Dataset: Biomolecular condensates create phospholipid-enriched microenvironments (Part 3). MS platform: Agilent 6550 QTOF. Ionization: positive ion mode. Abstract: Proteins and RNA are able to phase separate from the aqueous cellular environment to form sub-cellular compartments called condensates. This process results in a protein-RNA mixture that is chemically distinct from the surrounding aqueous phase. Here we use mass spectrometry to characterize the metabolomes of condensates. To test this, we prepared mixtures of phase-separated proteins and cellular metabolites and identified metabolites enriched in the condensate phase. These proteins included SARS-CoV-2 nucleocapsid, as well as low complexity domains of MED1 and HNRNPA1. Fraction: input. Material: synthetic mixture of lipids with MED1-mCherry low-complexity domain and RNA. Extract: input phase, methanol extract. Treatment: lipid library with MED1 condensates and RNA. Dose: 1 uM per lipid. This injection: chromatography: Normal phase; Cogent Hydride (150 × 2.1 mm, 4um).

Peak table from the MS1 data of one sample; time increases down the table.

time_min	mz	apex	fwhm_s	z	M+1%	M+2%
8.79	438.379	4.4e3	16	-	-	-
8.79	350.058	4.3e3	23	-	-	-
8.79	482.408	4.2e3	32	-	-	-
8.79	342.060	4.2e3	5	-	-	-
8.79	392.288	3.5e3	10	-	-	-
8.81	284.128	8.5e3	11	-	-	-
8.81	303.200	7.3e3	62	-	-	-
8.81	111.044	6.4e3	20	-	-	-
8.81	262.217	4.7e3	8	-	-	-
8.83	144.065	3.6e4	10	-	-	-
8.83	612.093	9.4e3	10	-	-	-
8.83	226.075	9.0e3	8	-	-	-
8.83	634.077	6.8e3	9	-	-	-
8.83	233.190	6.6e3	48	-	-	-
8.83	342.280	5.3e3	10	-	-	-
8.83	158.154	4.0e3	7	-	-	-
8.84	162.076	2.1e4	9	-	-	-
8.84	700.422	1.7e4	12	1	48	-
8.84	777.546	9.1e3	13	2	84	-
8.84	64.015	7.7e3	48	-	-	-
8.84	356.313	6.1e3	42	-	-	-
8.84	297.208	4.7e3	32	-	-	-
8.86	257.210	1.2e4	68	-	-	-
8.86	426.213	9.8e3	14	-	-	-
8.86	215.079	8.5e3	9	-	-	-
8.86	285.174	8.0e3	39	-	-	-
8.86	299.162	5.8e3	45	-	-	-
8.86	298.205	5.1e3	30	-	-	-
8.86	467.420	4.7e3	32	-	-	-
8.86	307.261	4.5e3	13	-	-	-
8.88	205.083	4.0e4	20	-	-	-
8.88	327.263	1.9e4	96	-	-	-
8.88	287.227	1.2e4	47	-	-	-
8.88	215.073	1.0e4	8	-	-	-
8.88	202.180	7.7e3	12	-	-	-
8.88	410.220	7.5e3	15	-	-	-
8.88	429.332	7.1e3	46	-	-	-
8.88	357.235	6.3e3	6	-	-	-
8.88	483.415	5.9e3	44	-	-	-
8.88	146.081	5.0e3	20	-	-	-
8.88	218.140	4.9e3	36	-	-	-
8.88	247.205	4.7e3	6	-	-	-
8.88	470.100	4.3e3	5	-	-	-
8.89	341.305	8.9e3	28	-	-	-
8.89	328.275	5.5e3	8	-	-	-
8.89	444.225	3.9e3	7	-	-	-
8.89	212.022	3.6e3	4	-	-	-
8.91	329.244	1.7e4	40	-	-	-
8.91	270.172	5.2e3	39	-	-	-
8.91	258.209	4.8e3	21	-	-	-
8.91	455.419	4.5e3	6	-	-	-
8.91	346.248	3.9e3	10	-	-	-
8.93	313.247	2.0e4	54	-	-	-
8.93	285.215	1.6e4	69	-	-	-
8.93	114.065	7.9e3	15	-	-	-
8.93	167.107	7.0e3	24	-	-	-
8.93	329.096	5.0e3	9	-	-	-
8.93	291.012	4.9e3	6	-	-	-
8.93	400.336	4.9e3	10	-	-	-
8.93	234.149	4.6e3	21	-	-	-
8.93	334.173	4.5e3	27	-	-	-
8.93	137.096	4.1e3	16	-	-	-
8.93	376.212	3.7e3	10	-	-	-
8.94	813.574	1.2e4	14	2	88	-
8.94	469.399	7.0e3	45	-	-	-
8.94	314.262	6.4e3	9	-	-	-
8.94	245.181	6.4e3	35	-	-	-
8.94	278.259	5.1e3	45	-	-	-
8.94	245.127	4.7e3	21	-	-	-
8.94	244.194	4.7e3	22	-	-	-
8.96	220.093	3.4e4	23	-	-	-
8.96	353.235	2.8e4	121	-	-	-
8.96	339.229	1.3e4	77	-	-	-
8.96	287.196	1.2e4	70	-	-	-
8.96	357.310	1.0e4	21	-	-	-
8.96	238.225	9.7e3	65	-	-	-
8.96	215.165	7.9e3	49	-	-	-
8.96	264.239	6.7e3	21	-	-	-
8.96	42.032	6.6e3	24	-	-	-
8.96	474.961	6.2e3	6	-	-	-
8.96	166.091	5.2e3	20	-	-	-
8.96	367.258	5.1e3	17	-	-	-
8.96	275.161	5.0e3	19	-	-	-
8.96	272.225	4.7e3	17	-	-	-
8.96	288.252	3.7e3	11	-	-	-
8.96	332.242	3.7e3	5	-	-	-
8.97	740.464	2.9e4	16	1	36	-
8.97	219.100	1.5e4	56	-	-	-
8.97	711.013	9.8e3	9	1	59	106
8.97	335.148	9.1e3	49	-	-	-
8.97	95.085	8.1e3	48	-	-	-
8.97	256.192	7.6e3	25	-	-	-
8.97	647.102	7.2e3	8	-	-	-
8.97	427.384	6.4e3	46	-	-	-
8.97	286.273	5.5e3	9	-	-	-
8.97	217.140	4.3e3	10	-	-	-
8.97	360.265	4.2e3	7	-	-	-
8.97	104.070	4.1e3	6	-	-	-
8.97	365.132	4.0e3	12	-	-	-
8.99	709.016	1.0e4	11	-	-	-
